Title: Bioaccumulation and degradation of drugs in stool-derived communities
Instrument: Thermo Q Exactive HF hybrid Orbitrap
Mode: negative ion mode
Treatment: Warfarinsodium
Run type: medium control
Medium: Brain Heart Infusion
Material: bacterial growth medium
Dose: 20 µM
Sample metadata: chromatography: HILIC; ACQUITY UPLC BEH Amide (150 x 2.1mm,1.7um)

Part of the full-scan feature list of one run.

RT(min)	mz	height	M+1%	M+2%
1.37	505.167	2.3e5	-	-
1.37	409.173	1.3e5	-	-
1.37	108.045	1.2e5	-	-
1.37	239.004	4.9e5	-	-
1.37	241.002	4.9e5	-	-
1.37	477.199	4.6e5	31	-
1.37	356.147	3.4e5	-	-
1.37	307.012	2.6e5	-	-
1.37	251.023	2.1e5	-	-
1.37	289.012	1.9e5	-	-
1.37	383.146	1.9e5	-	-
1.37	196.061	1.7e5	-	-
1.37	270.017	1.4e5	-	-
1.38	177.040	5.8e5	-	-
1.38	202.018	3.2e5	-	-
1.38	406.162	1.9e5	-	-
1.38	305.014	1.7e5	-	-
1.38	287.994	1.4e5	-	-
1.38	290.136	1.3e5	-	-
1.39	133.077	1.2e6	8	-
1.39	387.189	3.7e5	-	-
1.39	140.985	2.6e5	-	-
1.39	361.162	2.1e5	-	-
1.39	157.061	1.7e5	-	-
1.39	474.246	1.7e5	-	-
1.39	289.039	1.3e5	-	-
1.39	190.050	1.3e5	-	-
1.39	283.103	1.2e5	-	-
1.39	133.079	1.3e6	7	-
1.39	293.136	6.1e5	16	-
1.39	267.109	5.0e5	-	-
1.39	114.019	4.5e5	-	-
1.39	181.098	3.6e5	-	-
1.39	285.065	3.1e5	-	-
1.39	273.071	3.1e5	-	-
1.39	338.110	2.8e5	-	-
1.39	71.013	2.3e5	-	-
1.40	243.099	1.2e6	10	-
1.40	451.184	1.2e6	22	-
1.40	453.200	7.3e5	19	-
1.40	113.035	5.6e5	-	-
1.40	475.183	5.1e5	28	-
1.40	487.184	3.9e5	-	-
1.40	167.001	3.5e5	-	-
1.40	262.039	3.4e5	-	-
1.40	325.013	3.0e5	-	-
1.40	432.163	2.9e5	-	-
1.40	430.147	2.9e5	-	-
1.40	489.200	2.9e5	36	-
1.40	303.083	2.4e5	-	-
1.40	511.183	2.3e5	-	-
1.40	395.146	2.2e5	-	-
1.40	263.062	1.3e5	-	-
1.40	271.094	1.3e5	-	-
1.40	247.076	1.2e5	-	-
1.41	385.173	3.6e5	-	-
1.41	227.043	2.3e5	-	-
1.41	165.066	2.0e5	-	-
1.41	421.173	1.8e5	-	-
1.41	448.173	1.6e5	-	-
1.41	306.120	1.5e5	-	-
1.41	438.200	1.5e5	-	-
1.41	202.072	2.7e5	-	-
1.41	426.244	2.3e5	-	-
1.41	293.076	2.2e5	-	-
1.41	226.085	1.9e5	-	-
1.41	427.184	1.5e5	-	-
1.42	115.920	1.1e6	-	-
1.42	135.054	4.9e5	-	-
1.42	436.184	3.2e5	-	-
1.42	359.146	2.6e5	-	-
1.42	215.973	2.5e5	-	-
1.42	316.151	2.3e5	-	-
1.42	384.178	2.2e5	-	-
1.42	274.130	1.6e5	-	-
1.42	238.049	1.5e5	-	-
1.42	361.125	1.4e5	-	-
1.42	488.187	1.3e5	-	-
1.43	314.115	1.1e6	-	-
1.43	411.225	7.1e5	20	-
1.43	382.162	6.8e5	14	-
1.43	222.974	5.1e5	-	-
1.43	142.050	3.0e5	-	-
1.43	225.147	2.9e5	-	-
1.43	225.024	2.8e5	-	-
1.43	182.057	2.0e5	-	-
1.43	260.114	1.9e5	-	-
1.43	270.099	3.2e5	-	-
1.43	96.008	2.0e5	-	-
1.43	358.199	1.8e5	-	-
1.43	189.040	1.5e5	-	-
1.43	225.153	1.4e5	-	-
1.43	265.067	1.2e5	-	-
1.44	290.125	2.8e5	-	-
1.44	189.096	2.2e5	-	-
1.44	391.136	1.6e5	-	-
1.44	418.162	1.4e5	-	-
1.44	80.964	1.2e5	-	-
1.45	388.188	2.7e5	-	-
1.45	315.119	2.7e5	-	-
1.45	257.078	2.5e5	-	-
1.45	246.065	2.2e5	-	-
1.45	133.077	1.0e6	-	-
1.45	159.046	5.6e5	-	-
1.45	313.141	3.6e5	-	-
1.45	332.021	2.8e5	-	-
1.45	199.061	2.4e5	-	-
1.45	336.130	1.9e5	-	-
1.45	344.146	1.4e5	-	-
1.46	133.021	1.2e6	-	-
1.46	216.051	2.8e5	-	-
1.46	232.975	2.3e5	-	-
1.46	198.077	1.7e5	-	-
1.46	126.066	1.4e5	-	-
1.46	301.997	1.4e5	-	-
1.46	193.036	1.3e5	-	-
1.46	373.163	1.2e5	-	-
1.47	201.088	5.8e5	-	-
1.47	367.162	3.4e5	28	-
1.47	247.044	3.2e5	-	-
1.47	112.963	2.5e5	-	-
1.47	339.123	2.3e5	-	-
1.47	213.088	2.1e5	-	-
1.47	248.078	1.6e5	-	-
1.47	311.124	1.3e5	-	-
1.48	263.071	1.2e6	-	-
1.48	246.088	5.4e5	18	-
1.48	298.105	1.7e5	-	-
1.48	158.050	1.6e5	-	-
1.48	408.145	1.5e5	-	-
1.48	350.147	1.4e5	-	-
1.48	275.095	1.3e5	-	-
1.48	125.046	9.0e5	-	-
1.48	333.083	3.0e5	-	-
1.48	410.160	1.5e5	-	-
1.48	99.044	1.3e5	-	-
1.49	216.087	1.5e6	10	-
1.49	316.107	4.8e5	-	-
1.49	369.130	3.0e5	-	-
1.49	96.959	1.7e5	-	-
1.49	259.094	1.6e5	-	-
1.50	182.996	6.3e5	-	-
1.50	248.033	5.6e5	14	33
1.50	346.115	5.3e5	14	-
1.50	176.082	2.9e5	-	-
1.50	152.035	2.8e5	-	-
1.50	203.082	2.1e5	-	-
1.50	256.838	1.9e5	-	-
1.50	153.066	1.4e5	-	-
1.50	311.169	1.4e5	-	-
1.50	113.006	2.7e5	-	-
1.50	300.073	2.0e5	-	-
1.50	218.026	2.0e5	-	-
1.50	398.193	2.0e5	-	-
1.50	183.041	1.5e5	-	-
1.50	264.074	1.4e5	-	-
1.50	137.035	1.3e5	-	-
1.50	181.061	1.3e5	-	-
1.50	275.052	1.2e5	-	-
1.51	454.183	5.6e5	22	-
1.51	326.050	4.6e5	-	-
1.51	258.062	3.9e5	-	-
1.51	156.031	1.8e5	-	-
1.51	245.045	1.8e5	-	-
1.52	133.023	8.7e5	-	-
1.53	204.992	1.4e5	-	-
1.53	133.079	6.0e5	-	-
1.53	196.072	5.7e5	-	-
1.53	248.024	4.9e5	-	-
1.53	296.043	2.2e5	-	-
1.54	68.995	1.2e6	-	-
1.54	270.066	4.2e5	-	-
1.54	310.120	3.7e5	-	-
1.54	179.034	1.7e5	-	-
1.54	425.180	1.3e5	-	-
1.54	305.216	1.2e5	-	-
1.55	224.104	2.3e5	-	-
1.55	252.948	2.3e5	-	-
1.55	134.046	1.3e6	-	-
1.55	376.181	2.6e5	-	-
1.55	270.110	1.4e5	-	-
1.56	424.176	6.7e5	-	-
1.56	200.056	3.8e5	-	-
1.56	232.939	1.9e5	-	-
1.57	291.200	2.2e5	-	-
1.57	215.103	7.1e5	-	-
1.57	214.108	3.4e5	-	-
1.57	500.225	2.1e5	-	-
1.57	430.220	1.6e5	-	-
1.57	362.092	1.4e5	-	-
1.58	277.184	2.5e5	-	-
1.59	189.034	1.0e6	7	-
1.59	128.071	3.7e5	-	-
1.59	159.007	2.5e5	-	-
1.59	470.160	2.3e5	-	-
1.59	357.080	1.7e5	-	-
1.60	172.061	1.0e6	-	-
1.60	133.077	4.9e5	-	-
1.60	196.992	3.1e5	-	-
1.60	184.043	2.5e5	-	-
